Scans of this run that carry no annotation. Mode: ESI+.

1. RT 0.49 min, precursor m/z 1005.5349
420.1867 <100> 243.0984 <52> 150.0686 <38> 421.1895 <29> 987.5258 <25> 215.0995 <23> 268.1132 <16> 451.2508 <15> 295.1557 <14> 285.1679 <11> 503.2228 <11> 988.5292 <8> 804.3899 <8> 433.2397 <7> 187.1024 <7> 326.1467 <6> 269.1187 <6> 422.1945 <6> 745.4009 <5> 452.2538 <5> 805.3960 <5> 156.1190 <5>

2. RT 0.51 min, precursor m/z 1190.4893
1190.4879 <100> 1188.4860 <74> 1043.4183 <10> 1044.4131 <9> 1045.4167 <8> 1029.3970 <7> 1031.4019 <6> 1046.4124 <5> 1030.4154 <4> 368.3755 <4> 1172.4658 <3>

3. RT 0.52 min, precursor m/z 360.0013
166.1015 <100> 184.1141 <56> 185.0981 <53> 167.0853 <22> 121.0740 <17> 140.1196 <10> 138.1043 <10> 139.0880 <8> 93.0407 <7> 202.1278 <7> 137.0710 <7> 107.0591 <6> 262.2027 <6> 123.0549 <6> 86.0295 <6> 95.0532 <5> 145.0793 <5> 148.0866 <5> 140.0867 <5> 121.0388 <5> 81.0378 <4> 149.0738 <4>

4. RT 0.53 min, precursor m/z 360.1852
166.1013 <100> 184.1130 <51> 185.0993 <48> 167.0841 <23> 95.0557 <20> 121.0738 <19> 79.0210 <13> 138.1043 <11> 86.0298 <10> 123.0532 <10> 125.0333 <9> 139.0884 <9> 140.1188 <8> 186.1016 <8> 81.0378 <8> 93.0405 <8> 149.0722 <7> 140.0851 <7> 202.1234 <7> 105.0401 <6> 148.0857 <6> 163.0879 <5>

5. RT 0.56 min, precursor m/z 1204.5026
1204.5022 <100> 1202.5022 <83> 1045.4133 <13> 1043.4126 <12> 1046.4183 <6> 1044.4143 <5> 1047.4139 <2>

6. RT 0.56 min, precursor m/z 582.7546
308.1504 <100> 142.0625 <98> 114.0635 <65> 244.0012 <44> 242.0030 <38> 197.1090 <37> 421.2366 <33> 215.1217 <31> 425.2331 <24> 326.1622 <24> 393.2452 <21> 309.1536 <20> 167.0600 <18> 197.0731 <18> 252.1573 <17> 353.7012 <17> 280.1549 <15> 169.0754 <15> 558.0152 <15> 225.1063 <14> 489.2046 <14> 439.2497 <13>

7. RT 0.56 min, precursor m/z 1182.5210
308.1497 <100> 580.3331 <47> 467.2465 <32> 466.0938 <18> 468.0916 <17> 309.1530 <17> 581.3364 <15> 384.2059 <15> 215.1220 <15> 421.2391 <14> 781.2982 <12> 779.3005 <12> 326.1613 <12> 167.0601 <10> 1005.4213 <9> 142.0625 <9> 1003.4169 <9> 468.2494 <8> 448.0818 <6> 1164.5087 <6> 761.2870 <6> 450.0803 <6>

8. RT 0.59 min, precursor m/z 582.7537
142.0621 <100> 308.1497 <95> 114.0643 <59> 244.0002 <47> 242.0030 <45> 197.1097 <39> 215.1224 <35> 421.2401 <35> 326.1608 <34> 353.7025 <31> 309.1560 <31> 197.0720 <30> 393.2424 <25> 425.2337 <24> 169.0758 <23> 439.2490 <19> 252.1576 <18> 558.0122 <18> 280.1530 <16> 225.1071 <16> 167.0601 <15> 384.2044 <13>

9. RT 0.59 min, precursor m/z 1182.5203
308.1498 <100> 580.3334 <44> 467.2470 <29> 468.0906 <19> 309.1522 <18> 466.0926 <17> 581.3373 <14> 421.2390 <14> 384.2060 <13> 215.1223 <13> 326.1604 <13> 779.2984 <12> 781.2988 <11> 167.0602 <9> 1005.4167 <9> 142.0621 <8> 468.2496 <8> 1003.4214 <8> 763.2873 <8> 448.0814 <6> 450.0785 <6> 393.2438 <6>

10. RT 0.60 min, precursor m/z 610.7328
531.1874 <100> 530.1865 <90> 531.6879 <52> 530.6888 <43> 242.0022 <21> 610.7336 <20> 532.1906 <19> 244.0006 <18> 323.1401 <8> 315.1234 <8> 508.1739 <7> 301.1260 <7> 521.1824 <6> 522.6840 <5> 533.1974 <4> 245.0050 <4> 509.1759 <4> 509.6737 <4> 522.1816 <4> 346.1434 <4> 431.1133 <4> 532.6992 <4>

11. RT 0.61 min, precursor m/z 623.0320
623.0320 <100> 540.0045 <82> 477.9854 <32> 558.0158 <28> 393.9642 <19> 475.9894 <19> 455.9833 <17> 413.9713 <13> 415.9672 <12> 541.0060 <10> 331.9449 <10> 351.9508 <8> 289.9304 <6> 457.9796 <5> 373.9573 <4> 395.9610 <4> 269.9244 <4> 353.9469 <4> 287.9359 <4>

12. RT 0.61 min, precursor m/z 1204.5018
1204.5023 <100> 1202.5031 <80> 1045.4087 <15> 1043.4094 <13> 1044.4142 <6> 1046.4204 <6> 1047.4122 <3>

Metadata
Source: Moorena bouillonii
Acquired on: impact HD
Extract: dichloromethane-methanol (2:1)
Setting: Palmyra Atoll
Shrimp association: shrimp
Latitude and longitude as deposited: 5.89 N, 162.06 W
Material: cyanobacterial biomass
Project: Moorena bouillonii extracts
